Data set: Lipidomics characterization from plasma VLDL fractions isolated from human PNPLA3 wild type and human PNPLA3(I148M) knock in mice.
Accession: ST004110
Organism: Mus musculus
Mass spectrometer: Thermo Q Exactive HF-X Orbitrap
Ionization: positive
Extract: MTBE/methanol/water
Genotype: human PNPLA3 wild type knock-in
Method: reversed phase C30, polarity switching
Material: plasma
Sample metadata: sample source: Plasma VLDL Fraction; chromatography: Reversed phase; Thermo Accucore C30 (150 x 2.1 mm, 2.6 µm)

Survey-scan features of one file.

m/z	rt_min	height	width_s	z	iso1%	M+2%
240.1899	19.98	1.2e5	14	-	-	-
475.3935	19.98	1.0e5	6	-	-	-
311.1445	19.99	1.7e5	108	-	-	-
1015.8089	19.99	1.6e5	4	-	-	-
204.1239	19.99	1.2e5	23	-	-	-
344.1760	20.01	3.4e5	182	-	-	-
243.1816	20.01	1.2e5	9	-	-	-
216.1594	20.01	1.1e5	16	-	-	-
735.6379	20.02	1.9e5	133	-	-	-
740.5781	20.02	1.8e5	21	-	-	-
896.7606	20.02	1.7e5	10	-	-	-
513.4195	20.02	1.3e5	10	-	-	-
659.5140	20.02	1.2e5	10	-	-	-
945.8334	20.02	1.1e5	5	-	-	-
301.1260	20.04	1.4e5	12	-	-	-
791.6897	20.04	1.4e5	8	-	-	-
877.7836	20.04	1.4e5	4	-	-	-
210.0985	20.04	1.2e5	33	-	-	-
414.2697	20.05	1.9e5	127	-	-	-
337.1603	20.05	1.4e5	28	-	-	-
453.3979	20.05	1.3e5	5	-	-	-
266.2226	20.07	1.3e5	37	-	-	-
265.2022	20.08	2.0e5	446	-	-	-
271.1763	20.08	1.4e5	6	-	-	-
333.2395	20.08	1.3e5	8	-	-	-
243.0194	20.08	1.1e5	28	-	-	-
240.1705	20.10	1.9e5	248	-	-	-
286.2374	20.10	1.5e5	11	-	-	-
510.4035	20.10	1.4e5	15	-	-	-
307.1878	20.10	1.3e5	11	-	-	-
309.1673	20.10	1.1e5	10	-	-	-
216.1455	20.11	1.1e5	9	-	-	-
918.7547	20.13	2.6e5	7	1	69	-
899.7103	20.13	2.5e5	15	1	74	-
873.6947	20.13	1.8e5	4	-	-	-
278.1599	20.13	1.5e5	13	-	-	-
994.7859	20.13	1.5e5	4	-	-	-
409.3120	20.14	3.3e5	215	-	-	-
214.1801	20.14	1.7e5	119	-	-	-
378.3209	20.14	1.6e5	3	-	-	-
262.0502	20.14	1.6e5	8	-	-	-
257.1141	20.14	1.4e5	13	-	-	-
220.1056	20.14	1.3e5	6	-	-	-
279.1438	20.14	1.2e5	17	-	-	-
281.1597	20.14	1.2e5	5	-	-	-
219.0858	20.15	2.3e5	126	-	-	-
659.6045	20.15	2.3e5	188	-	-	-
628.5000	20.15	1.7e5	34	-	-	-
373.1831	20.15	1.5e5	13	-	-	-
392.2876	20.15	1.2e5	6	-	-	-
295.1514	20.15	1.2e5	7	-	-	-
409.1982	20.17	2.0e5	112	-	-	-
262.1130	20.17	1.1e5	12	-	-	-
818.7235	20.20	3.4e5	11	1	64	-
265.1656	20.20	2.2e5	135	-	-	-
444.3235	20.20	1.5e5	33	-	-	-
207.1492	20.20	1.5e5	43	-	-	-
230.2478	20.20	1.3e5	13	-	-	-
339.2503	20.20	1.1e5	4	-	-	-
335.2189	20.21	1.5e5	49	-	-	-
740.7016	20.21	1.5e5	21	-	-	-
279.1574	20.21	1.4e5	9	-	-	-
229.1046	20.21	1.3e5	22	-	-	-
877.7837	20.21	1.3e5	4	-	-	-
267.1433	20.21	1.2e5	5	-	-	-
271.1764	20.21	1.1e5	7	-	-	-
420.3317	20.23	1.5e5	27	-	-	-
235.1174	20.23	1.4e5	11	-	-	-
264.1810	20.23	1.2e5	11	-	-	-
723.5198	20.23	1.1e5	9	-	-	-
249.1555	20.24	2.4e5	193	-	-	-
792.7077	20.24	2.3e5	9	-	-	-
814.7148	20.24	2.1e5	68	-	-	-
281.1594	20.24	1.4e5	35	-	-	-
222.1713	20.24	1.2e5	12	-	-	-
849.6949	20.26	2.6e5	15	1	54	-
385.2924	20.26	2.1e5	188	-	-	-
320.2558	20.26	1.6e5	65	-	-	-
341.1116	20.26	1.6e5	59	-	-	-
240.1530	20.26	1.4e5	10	-	-	-
686.6560	20.26	1.4e5	14	-	-	-
201.1235	20.26	1.2e5	4	-	-	-
210.0850	20.27	1.8e5	15	-	-	-
261.1961	20.27	1.4e5	11	-	-	-
338.1080	20.27	1.3e5	10	-	-	-
432.2381	20.29	1.5e5	5	-	-	-
645.6659	20.29	1.3e5	10	-	-	-
409.3720	20.29	1.2e5	7	-	-	-
393.2977	20.29	1.0e5	4	-	-	-
880.7184	20.30	2.0e5	4	1	81	-
483.2720	20.30	1.9e5	75	-	-	-
942.7956	20.30	1.8e5	6	-	-	-
251.1253	20.30	1.3e5	17	-	-	-
266.1727	20.32	2.8e5	116	-	-	-
235.1551	20.32	2.6e5	494	-	-	-
725.6878	20.32	1.9e5	38	-	-	-
331.2091	20.32	1.9e5	134	-	-	-
243.1816	20.32	1.8e5	23	-	-	-
453.3252	20.32	1.7e5	34	-	-	-
293.1721	20.32	1.5e5	47	-	-	-
438.2277	20.32	1.5e5	13	-	-	-
222.1348	20.32	1.4e5	21	-	-	-
270.1559	20.32	1.1e5	6	-	-	-
341.2660	20.33	3.6e5	397	-	-	-
619.5960	20.33	3.0e5	104	1	45	-
971.7897	20.33	2.9e5	5	-	-	-
970.7860	20.33	2.9e5	6	-	-	-
510.4042	20.33	1.6e5	9	-	-	-
335.9780	20.33	1.5e5	8	-	-	-
321.2643	20.33	1.4e5	13	-	-	-
325.2598	20.33	1.2e5	20	-	-	-
271.1763	20.34	1.4e5	11	-	-	-
338.2173	20.36	1.9e5	228	-	-	-
668.6178	20.36	1.3e5	12	-	-	-
223.0699	20.37	1.4e5	12	-	-	-
263.1866	20.37	1.3e5	7	-	-	-
278.1600	20.37	1.3e5	7	-	-	-
235.1915	20.37	1.3e5	11	-	-	-
437.1933	20.39	2.2e5	182	-	-	-
689.6426	20.39	1.9e5	42	-	-	-
850.6985	20.39	1.4e5	3	-	-	-
364.3054	20.40	1.6e5	11	-	-	-
261.2423	20.40	1.6e5	79	-	-	-
746.5627	20.40	1.5e5	20	-	-	-
875.7561	20.40	1.4e5	14	-	-	-
392.2879	20.40	1.4e5	11	-	-	-
240.1080	20.40	1.3e5	15	-	-	-
232.1544	20.42	2.1e5	258	-	-	-
210.1794	20.42	1.4e5	23	-	-	-
215.1390	20.42	1.3e5	7	-	-	-
313.1166	20.43	2.2e5	173	-	-	-
791.6898	20.46	1.6e5	23	-	-	-
230.1751	20.46	1.2e5	14	-	-	-
1017.8250	20.48	3.5e5	5	1	67	-
931.9178	20.48	2.2e5	7	-	-	-
279.1814	20.48	2.2e5	149	-	-	-
265.1265	20.48	1.9e5	16	-	-	-
941.7915	20.49	3.6e5	6	1	60	-
216.1595	20.49	1.6e5	14	-	-	-
258.1560	20.49	1.4e5	22	-	-	-
333.2395	20.49	1.1e5	7	-	-	-
941.7003	20.51	2.3e5	4	-	-	-
928.7399	20.51	1.4e5	4	-	-	-
216.1457	20.51	1.4e5	19	-	-	-
323.2189	20.51	1.3e5	7	-	-	-
951.8858	20.52	2.8e5	5	-	-	-
301.1259	20.52	2.1e5	23	-	-	-
287.1465	20.52	1.9e5	169	-	-	-
953.8969	20.52	1.9e5	6	-	-	-
430.3642	20.52	1.6e5	59	-	-	-
286.2376	20.52	1.4e5	15	-	-	-
420.3317	20.52	1.3e5	17	-	-	-
217.1198	20.52	1.3e5	18	-	-	-
239.0801	20.53	2.6e5	118	-	-	-
770.6899	20.53	2.3e5	64	-	-	-
231.1201	20.53	2.3e5	152	-	-	-
341.1568	20.53	1.9e5	53	-	-	-
751.6328	20.53	1.8e5	25	-	-	-
267.1438	20.53	1.5e5	9	-	-	-
675.6586	20.53	1.4e5	5	-	-	-
806.7240	20.53	1.4e5	6	-	-	-
429.3185	20.53	1.4e5	11	-	-	-
291.2538	20.53	1.3e5	9	-	-	-
220.1057	20.53	1.3e5	20	-	-	-
419.3150	20.55	1.6e5	11	-	-	-
320.2559	20.55	1.5e5	10	-	-	-
297.2033	20.55	1.2e5	12	-	-	-
858.7560	20.56	3.2e5	7	-	-	-
645.6657	20.56	1.5e5	7	-	-	-
241.0695	20.56	1.4e5	14	-	-	-
590.6067	20.56	1.3e5	32	-	-	-
225.1602	20.56	1.2e5	6	-	-	-
265.2386	20.58	2.3e5	200	-	-	-
743.6784	20.58	1.6e5	18	-	-	-
331.2089	20.58	1.6e5	11	-	-	-
360.3237	20.58	1.5e5	5	-	-	-
282.1919	20.58	1.1e5	6	-	-	-
884.7713	20.59	3.8e5	6	1	56	-
859.7598	20.59	3.3e5	14	1	37	-
679.6352	20.59	2.0e5	142	-	-	-
209.1648	20.59	1.8e5	13	-	-	-
257.1141	20.59	1.5e5	11	-	-	-
204.1239	20.59	1.5e5	26	-	-	-
453.3981	20.59	1.4e5	7	-	-	-
222.1347	20.59	1.4e5	20	-	-	-
844.7390	20.61	1.8e5	4	-	-	-
325.2596	20.61	1.5e5	10	-	-	-
305.1572	20.61	1.4e5	8	-	-	-
311.2557	20.65	1.7e5	199	-	-	-
261.1961	20.65	1.4e5	18	-	-	-
518.2598	20.65	1.4e5	16	-	-	-
993.8245	20.67	3.4e5	8	1	68	-
210.0850	20.67	1.7e5	18	-	-	-
414.2695	20.68	1.9e5	9	-	-	-
243.1815	20.68	1.6e5	11	-	-	-
794.7235	20.70	2.2e5	9	-	-	-
295.2127	20.70	2.1e5	132	-	-	-
744.6739	20.70	2.0e5	44	-	-	-
339.1774	20.70	1.8e5	26	-	-	-
282.1174	20.70	1.7e5	30	-	-	-
